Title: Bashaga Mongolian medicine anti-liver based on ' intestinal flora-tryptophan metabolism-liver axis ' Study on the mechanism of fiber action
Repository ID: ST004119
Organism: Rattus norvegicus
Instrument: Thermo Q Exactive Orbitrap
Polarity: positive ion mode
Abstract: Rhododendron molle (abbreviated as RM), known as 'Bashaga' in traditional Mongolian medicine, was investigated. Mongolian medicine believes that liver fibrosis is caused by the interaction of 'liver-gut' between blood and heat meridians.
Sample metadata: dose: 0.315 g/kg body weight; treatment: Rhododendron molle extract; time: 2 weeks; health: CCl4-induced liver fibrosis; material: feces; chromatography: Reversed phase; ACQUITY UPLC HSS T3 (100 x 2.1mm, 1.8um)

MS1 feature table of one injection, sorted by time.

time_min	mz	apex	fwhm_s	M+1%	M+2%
8.84	373.2737	9.5e5	13	26	-
8.84	531.3234	6.3e5	11	-	-
8.84	456.4408	6.0e5	9	-	-
8.84	399.2715	5.7e5	11	-	-
8.84	372.3835	4.9e5	9	-	-
8.84	509.3416	4.2e5	13	-	-
8.84	405.3149	3.9e5	15	-	-
8.84	513.3187	3.5e5	39	-	-
8.84	535.3013	3.5e5	15	-	-
8.84	477.2977	2.6e5	35	-	-
8.84	680.4780	2.1e5	24	-	-
8.87	351.2892	2.4e6	9	23	-
8.87	247.1692	2.3e6	9	-	-
8.87	361.2734	1.4e6	9	-	-
8.87	233.1535	1.2e6	9	-	-
8.87	391.3205	1.0e6	11	-	-
8.87	251.1641	1.0e6	6	-	-
8.87	413.3412	9.2e5	13	24	-
8.87	377.3201	8.2e5	9	-	-
8.87	187.1482	7.9e5	11	-	-
8.87	398.2419	7.7e5	13	-	-
8.87	410.3117	7.4e5	13	20	-
8.87	485.3083	6.3e5	11	-	-
8.87	395.3310	6.2e5	17	-	-
8.87	431.3137	6.0e5	11	-	-
8.87	451.3534	6.0e5	9	-	-
8.87	145.1012	5.6e5	13	-	-
8.87	173.1326	5.1e5	17	-	-
8.87	275.2005	4.6e5	13	-	-
8.87	649.4649	4.6e5	20	-	-
8.87	265.1797	4.2e5	9	-	-
8.87	333.2785	3.2e5	9	-	-
8.87	219.1378	2.8e5	11	-	-
8.87	415.2839	2.8e5	6	-	-
8.87	273.2574	2.1e5	15	-	-
8.91	369.3515	1.4e6	61	-	-
8.91	351.2527	1.0e6	13	-	-
8.91	359.2578	6.5e5	11	-	-
8.91	203.9711	2.0e5	92	-	-
8.95	363.2891	2.2e6	11	23	-
8.95	313.2735	2.1e6	9	20	-
8.95	411.3626	1.6e6	22	40	-
8.95	331.2841	1.2e6	13	-	-
8.95	560.3580	1.2e6	9	-	-
8.95	355.2630	9.9e5	24	-	-
8.95	345.2786	7.4e5	11	-	-
8.95	510.3637	6.7e5	7	-	-
8.95	422.2426	6.5e5	9	-	-
8.95	433.3311	5.7e5	9	-	-
8.95	239.2369	3.8e5	15	-	-
8.95	457.2932	3.6e5	9	-	-
8.95	341.3049	3.0e5	33	-	-
8.95	191.1066	2.7e5	22	-	-
8.95	151.0754	2.5e5	13	-	-
8.95	205.1224	2.0e5	20	-	-
8.98	296.2583	2.0e6	9	-	-
8.98	286.2739	1.4e6	11	-	-
8.98	457.3674	8.0e5	11	37	-
8.98	366.2848	7.3e5	9	-	-
8.98	200.2283	5.9e5	61	-	-
8.98	395.2402	5.4e5	9	-	-
8.98	305.2473	4.7e5	13	-	-
8.98	323.2577	4.5e5	9	-	-
8.98	499.3398	4.4e5	11	-	-
8.98	371.2403	3.8e5	13	-	-
8.98	775.4369	2.9e5	24	-	-
8.98	284.9107	2.8e5	52	-	-
8.98	298.2739	2.3e5	13	-	-
8.98	117.9598	1.9e5	139	-	-
9.02	233.1899	1.4e6	20	-	-
9.02	490.4254	1.0e6	9	-	-
9.02	554.4198	4.2e5	15	-	-
9.02	144.0656	3.7e5	13	-	-
9.02	392.3386	3.2e5	15	-	-
9.02	776.4397	2.8e5	13	-	-
9.02	377.2646	2.5e5	61	-	-
9.05	190.0499	1.9e6	9	-	-
9.05	121.0287	1.0e6	9	-	-
9.05	212.1433	6.7e5	11	-	-
9.05	301.1408	6.2e5	13	-	-
9.09	297.2422	1.9e6	11	20	-
9.09	303.1804	1.9e6	7	-	-
9.09	344.2793	1.8e6	9	-	-
9.09	313.1646	9.2e5	7	-	-
9.09	255.2318	5.5e5	9	-	-
9.09	112.5199	4.5e5	20	-	-
9.13	487.3754	2.2e6	9	29	-
9.13	398.2198	1.8e6	9	-	-
9.13	149.1325	1.8e6	22	13	-
9.13	205.1950	1.1e6	11	-	-
9.13	213.1848	1.1e6	9	-	-
9.13	199.1693	1.0e6	9	-	-
9.13	439.2459	9.9e5	9	-	-
9.13	185.1536	9.7e5	9	-	-
9.13	181.1587	9.6e5	9	-	-
9.13	209.1898	9.5e5	9	-	-
9.13	400.2150	9.0e5	6	-	-
9.13	301.2734	7.7e5	9	-	-
9.13	153.1274	7.3e5	9	-	-
9.13	639.4797	7.1e5	6	-	-
